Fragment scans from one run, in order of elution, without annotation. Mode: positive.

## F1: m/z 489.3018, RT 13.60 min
* 170.1267 ... 5
* 375.4272 ... 4
* 377.3928 ... 9
* 432.3453 ... 11
* 433.2647 ... 100
* 434.2015 ... 6
* 471.4643 ... 11
* 472.4834 ... 7
* 473.1172 ... 10

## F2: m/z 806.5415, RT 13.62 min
* 184.0889 ... 58
* 208.0308 ... 14
* 265.0200 ... 10
* 288.1341 ... 13
* 320.3068 ... 90
* 386.3683 ... 6
* 392.4328 ... 32
* 414.4406 ... 6
* 437.2006 ... 24
* 466.3403 ... 8
* 478.4624 ... 9
* 509.2948 ... 48
* 511.2423 ... 20
* 522.3396 ... 10
* 536.2078 ... 9
* 603.6621 ... 8
* 605.5554 ... 9
* 621.7322 ... 44
* 652.7171 ... 18
* 666.3855 ... 13
* 719.5579 ... 60
* 721.2738 ... 6
* 722.5479 ... 23
* 744.6498 ... 11
* 774.5072 ... 19
* 788.6582 ... 100
* 789.5674 ... 33
* 790.7999 ... 16

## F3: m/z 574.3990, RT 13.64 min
* 167.1409 ... 8
* 292.3139 ... 7
* 318.3428 ... 10
* 319.3981 ... 10
* 335.3864 ... 12
* 361.2947 ... 12
* 365.4092 ... 12
* 389.2126 ... 10
* 404.2512 ... 7
* 428.0566 ... 8
* 439.7678 ... 10
* 448.4864 ... 13
* 460.4733 ... 11
* 468.3580 ... 9
* 482.3402 ... 10
* 487.2440 ... 100
* 514.2964 ... 8
* 516.4702 ... 10
* 528.8192 ... 7
* 529.4327 ... 28
* 532.6408 ... 9
* 534.5594 ... 12
* 542.4486 ... 10
* 555.7449 ... 23
* 556.5809 ... 27
* 557.3407 ... 12
* 565.2816 ... 8
* 566.5208 ... 8

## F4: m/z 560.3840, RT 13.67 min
* 195.0088 ... 9
* 232.1838 ... 11
* 235.1541 ... 19
* 277.1358 ... 17
* 280.2368 ... 41
* 321.3250 ... 12
* 360.0579 ... 8
* 371.2689 ... 7
* 388.2567 ... 17
* 403.1511 ... 7
* 415.2928 ... 19
* 416.3843 ... 15
* 430.2906 ... 22
* 470.4473 ... 9
* 483.2915 ... 11
* 486.4231 ... 9
* 487.3633 ... 27
* 488.4053 ... 9
* 507.5984 ... 36
* 508.5959 ... 10
* 513.1884 ... 15
* 515.4659 ... 99
* 524.4082 ... 65
* 525.4211 ... 33
* 528.6593 ... 16
* 542.4825 ... 100
* 543.4177 ... 22
* 550.9093 ... 27

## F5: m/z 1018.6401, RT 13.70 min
* 429.3584 ... 5
* 472.1168 ... 3
* 489.5262 ... 9
* 510.1676 ... 5
* 531.1962 ... 97
* 532.2625 ... 100
* 533.0264 ... 4
* 593.4597 ... 4
* 663.6636 ... 4
* 674.2384 ... 7
* 678.7094 ... 4
* 691.3371 ... 10
* 693.4305 ... 4
* 721.4799 ... 6
* 772.1823 ... 6
* 784.5557 ... 5
* 797.5381 ... 6
* 878.3765 ... 4
* 882.4702 ... 9
* 928.2281 ... 10
* 932.6301 ... 6
* 933.4161 ... 8
* 956.3654 ... 6
* 962.5869 ... 6
* 986.0562 ... 7
* 1000.6938 ... 13
* 1001.7220 ... 11
* 1010.7401 ... 4

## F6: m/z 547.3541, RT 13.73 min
* 227.2340 ... 5
* 263.2703 ... 8
* 268.1102 ... 12
* 312.6924 ... 6
* 320.3813 ... 6
* 334.1070 ... 9
* 344.3217 ... 16
* 350.2810 ... 10
* 353.2641 ... 8
* 426.2143 ... 8
* 431.3271 ... 5
* 435.4021 ... 16
* 447.4554 ... 6
* 449.2557 ... 8
* 454.3626 ... 14
* 462.4443 ... 11
* 476.0961 ... 14
* 484.3832 ... 28
* 487.4061 ... 48
* 488.5636 ... 38
* 493.4940 ... 8
* 502.3046 ... 12
* 503.0897 ... 13
* 519.6573 ... 8
* 529.3405 ... 94
* 530.4854 ... 44
* 537.4714 ... 32
* 538.5444 ... 100

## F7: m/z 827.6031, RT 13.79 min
* 90.0151 ... 5
* 119.0775 ... 5
* 164.0422 ... 4
* 293.7160 ... 4
* 299.2493 ... 4
* 312.2540 ... 5
* 319.2748 ... 11
* 336.3731 ... 5
* 341.2549 ... 100
* 346.0254 ... 4
* 375.1656 ... 6
* 466.8327 ... 5
* 470.9611 ... 5
* 509.2784 ... 25
* 522.8378 ... 5
* 531.2575 ... 29
* 532.2625 ... 43
* 584.3298 ... 4
* 698.4921 ... 5
* 769.0756 ... 5

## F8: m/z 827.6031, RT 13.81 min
* 290.3329 ... 6
* 341.3258 ... 100
* 341.9455 ... 10
* 363.1304 ... 5
* 381.4036 ... 3
* 509.3920 ... 13
* 520.2006 ... 4
* 530.2177 ... 7
* 531.3676 ... 29
* 532.4065 ... 58
* 611.1901 ... 3
* 672.3873 ... 3
* 681.4076 ... 6
* 711.2361 ... 4
* 729.6206 ... 4
* 742.0795 ... 4
* 771.2302 ... 5
* 782.6200 ... 4
* 791.8921 ... 7
* 809.4159 ... 20
* 810.7595 ... 13
* 818.9255 ... 3

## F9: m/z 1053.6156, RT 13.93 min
* 545.5834 ... 100
* 547.4573 ... 12
* 590.5055 ... 19
* 779.4777 ... 23
* 857.5240 ... 10
* 884.8389 ... 8
* 966.8834 ... 15
* 973.6931 ... 18
* 1009.4519 ... 22
* 1018.9846 ... 18
* 1044.1227 ... 12

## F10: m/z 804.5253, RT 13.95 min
* 179.9265 ... 15
* 198.0480 ... 6
* 318.2523 ... 44
* 321.3708 ... 17
* 322.0161 ... 8
* 387.3609 ... 6
* 457.1136 ... 11
* 509.3009 ... 8
* 516.1259 ... 9
* 520.1938 ... 7
* 525.2021 ... 17
* 528.2942 ... 16
* 532.2622 ... 9
* 544.1815 ... 9
* 571.4149 ... 7
* 619.5522 ... 100
* 621.3003 ... 8
* 647.6163 ... 18
* 696.0077 ... 10
* 706.5634 ... 13
* 717.3245 ... 10
* 745.1591 ... 34
* 759.4156 ... 18
* 761.9302 ... 12
* 768.4468 ... 18
* 786.5594 ... 28
* 787.8123 ... 13
* 788.5332 ... 23

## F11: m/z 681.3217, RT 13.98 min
* 194.9897 ... 100
* 219.0759 ... 5
* 220.0932 ... 4
* 296.3381 ... 8
* 313.1908 ... 12
* 320.1781 ... 7
* 367.2678 ... 6
* 368.2610 ... 7
* 384.3666 ... 6
* 421.8641 ... 5
* 443.1846 ... 6
* 476.7167 ... 5
* 509.3702 ... 8
* 523.2943 ... 4
* 531.2796 ... 10
* 537.5615 ... 9
* 538.3567 ... 8
* 539.4095 ... 9
* 567.5063 ... 8
* 596.2200 ... 6
* 605.6108 ... 9
* 621.7164 ... 6
* 639.2080 ... 7
* 644.5287 ... 7
* 662.1204 ... 14
* 663.4792 ... 35
* 664.6185 ... 8
* 673.0965 ... 12

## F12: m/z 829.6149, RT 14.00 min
* 531.2714 ... 81
* 532.2811 ... 100
* 533.3209 ... 9
* 811.5197 ... 3

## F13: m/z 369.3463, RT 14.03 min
* 95.0853 ... 3
* 106.8540 ... 3
* 109.1009 ... 4
* 119.0851 ... 9
* 135.1152 ... 4
* 181.0261 ... 5
* 184.0298 ... 3
* 184.0704 ... 3
* 242.1116 ... 5
* 251.2006 ... 4
* 272.9332 ... 3
* 279.2026 ... 3
* 307.2182 ... 3
* 327.0771 ... 100
* 337.2794 ... 3
* 369.3510 ... 11

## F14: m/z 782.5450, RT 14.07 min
* 353.2668 ... 11
* 464.3348 ... 9
* 485.5014 ... 18
* 526.5636 ... 12
* 596.1744 ... 9
* 599.7745 ... 8
* 622.2031 ... 6
* 659.3363 ... 8
* 684.6162 ... 12
* 692.5062 ... 15
* 697.2139 ... 7
* 701.5132 ... 7
* 723.5851 ... 100
* 726.0256 ... 12
* 738.4556 ... 5
* 762.6052 ... 4
* 764.4707 ... 22
* 765.3328 ... 15
* 768.0759 ... 11
* 773.2722 ... 13

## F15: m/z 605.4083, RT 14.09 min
* 139.1343 ... 4
* 151.1648 ... 9
* 249.1863 ... 9
* 265.1567 ... 100
* 267.2565 ... 25
* 277.1158 ... 4
* 294.2525 ... 9
* 303.6939 ... 5
* 310.2423 ... 9
* 321.3676 ... 11
* 324.2666 ... 5
* 341.3235 ... 7
* 378.4575 ... 5
* 416.3758 ... 6
* 434.4034 ... 4
* 440.7979 ... 5
* 475.3319 ... 6
* 487.4256 ... 5
* 531.5757 ... 28
* 545.4344 ... 12
* 547.4366 ... 31
* 549.4196 ... 10
* 558.3929 ... 7
* 569.7322 ... 11
* 570.4973 ... 9
* 573.4105 ... 8
* 587.3864 ... 52
* 588.4833 ... 5

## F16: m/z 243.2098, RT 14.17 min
* 119.0724 ... 20
* 121.1565 ... 26
* 135.1143 ... 37
* 144.9913 ... 21
* 147.1482 ... 58
* 173.1033 ... 81
* 175.1553 ... 100
* 187.0777 ... 46
* 201.1244 ... 11
* 225.2585 ... 14

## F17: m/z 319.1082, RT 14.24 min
* 263.0461 ... 100
* 319.1088 ... 36

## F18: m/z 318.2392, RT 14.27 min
* 263.0461 ... 39
* 318.2398 ... 100

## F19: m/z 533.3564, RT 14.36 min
* 320.1115 ... 3
* 375.1711 ... 52
* 376.1741 ... 100
* 431.2336 ... 26
* 432.2367 ... 98
* 487.2972 ... 4
* 488.2993 ... 38
* 533.3569 ... 6

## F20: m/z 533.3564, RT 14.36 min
* 431.2302 ... 6
* 432.2233 ... 18
* 487.3153 ... 14
* 488.3031 ... 100

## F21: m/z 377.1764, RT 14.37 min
* 263.0462 ... 7
* 264.0494 ... 26
* 265.0517 ... 34
* 320.1120 ... 35
* 321.1147 ... 100
* 377.1772 ... 73

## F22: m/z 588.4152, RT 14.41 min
* 229.2138 ... 5
* 293.2146 ... 7
* 294.2010 ... 17
* 363.8656 ... 11
* 416.4416 ... 8
* 445.4977 ... 11
* 447.6907 ... 7
* 462.3200 ... 6
* 485.3145 ... 6
* 487.3614 ... 16
* 488.2538 ... 8
* 490.4305 ... 5
* 498.3936 ... 8
* 516.8757 ... 5
* 517.6682 ... 6
* 525.4105 ... 6
* 527.2740 ... 5
* 528.3682 ... 8
* 531.6486 ... 17
* 532.3901 ... 9
* 535.4086 ... 6
* 546.0600 ... 5
* 552.0300 ... 11
* 553.4390 ... 5
* 556.4975 ... 8
* 569.6475 ... 38
* 570.4591 ... 100
* 571.4604 ... 53

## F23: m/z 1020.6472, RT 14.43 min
* 347.3928 ... 7
* 490.3772 ... 11
* 531.3574 ... 51
* 532.2591 ... 100
* 533.3331 ... 70
* 534.3177 ... 16
* 589.1746 ... 7
* 616.2363 ... 6
* 644.5071 ... 10
* 691.5992 ... 9
* 696.2651 ... 9
* 706.6335 ... 9
* 724.5109 ... 8
* 755.3202 ... 6
* 804.6118 ... 6
* 858.6333 ... 6
* 861.4131 ... 8
* 913.8987 ... 11
* 925.6140 ... 7
* 928.4330 ... 8
* 958.4615 ... 11
* 959.6147 ... 7
* 960.4823 ... 11
* 963.5325 ... 8
* 966.4558 ... 6
* 975.7090 ... 14
* 988.5822 ... 16
* 1002.3931 ... 26

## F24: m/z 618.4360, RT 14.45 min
* 290.2210 ... 17
* 339.3086 ... 42
* 383.4522 ... 17
* 425.0234 ... 14
* 425.6704 ... 38
* 518.5888 ... 33
* 531.4860 ... 20
* 559.4500 ... 100
* 561.5360 ... 50
* 573.6519 ... 22
* 600.5311 ... 42

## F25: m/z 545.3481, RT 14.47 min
* 184.0023 ... 100
* 185.0761 ... 7
* 265.9947 ... 5
* 489.1656 ... 4
* 526.3259 ... 56
* 527.4681 ... 57

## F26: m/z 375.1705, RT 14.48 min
* 263.0464 ... 49
* 319.1090 ... 100
* 375.1714 ... 56

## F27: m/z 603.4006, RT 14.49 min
* 321.3518 ... 3
* 339.3955 ... 3
* 341.3784 ... 4
* 418.5093 ... 4
* 432.2936 ... 6
* 462.4608 ... 3
* 487.2734 ... 6
* 529.5612 ... 5
* 543.1634 ... 7
* 545.3793 ... 100
* 547.2419 ... 12
* 548.2825 ... 3
* 567.4211 ... 4
* 568.4835 ... 6
* 569.4960 ... 4
* 585.4861 ... 31
* 586.4656 ... 11

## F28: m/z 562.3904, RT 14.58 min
* 213.0238 ... 12
* 222.1889 ... 16
* 225.1994 ... 9
* 249.1250 ... 9
* 269.1548 ... 9
* 283.1029 ... 19
* 296.2991 ... 12
* 390.2334 ... 9
* 392.3786 ... 7
* 393.3231 ... 10
* 404.3612 ... 11
* 413.3586 ... 7
* 417.2033 ... 8
* 421.2435 ... 18
* 435.3338 ... 13
* 467.3885 ... 19
* 487.3775 ... 100
* 488.3893 ... 10
* 489.3123 ... 17
* 499.2398 ... 68
* 507.2236 ... 15
* 516.3395 ... 16
* 517.4344 ... 29
* 521.3035 ... 12
* 527.2599 ... 27
* 544.6046 ... 59
* 545.3235 ... 64
* 548.2624 ... 20

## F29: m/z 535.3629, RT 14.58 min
* 265.0371 ... 3
* 270.8057 ... 3
* 319.1042 ... 5
* 320.1114 ... 8
* 321.1141 ... 18
* 322.1160 ... 10
* 339.8385 ... 3
* 344.7834 ... 3
* 353.7905 ... 3
* 375.1714 ... 6
* 376.1749 ... 33
* 377.1769 ... 100
* 378.1793 ... 96
* 384.2722 ... 3
* 396.7875 ... 3
* 433.2409 ... 23
* 434.2426 ... 31

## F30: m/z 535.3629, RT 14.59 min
* 432.3259 ... 3
* 433.2481 ... 14
* 434.2291 ... 16
* 488.7102 ... 5
* 489.3971 ... 19
* 490.3414 ... 100

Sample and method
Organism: Mus musculus
MS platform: LTQ Orbitrap Velos
This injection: material: brain cortex; method: LC-MS/MS lipidomics, positive mode, C18 150 mm; treatment: wild-type West Nile virus; time: 6 days; strain: C57BL/6J; extract: MPLEx chloroform/methanol, lipid phase
Project: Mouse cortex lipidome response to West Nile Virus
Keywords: omics, lipidomics, WNV
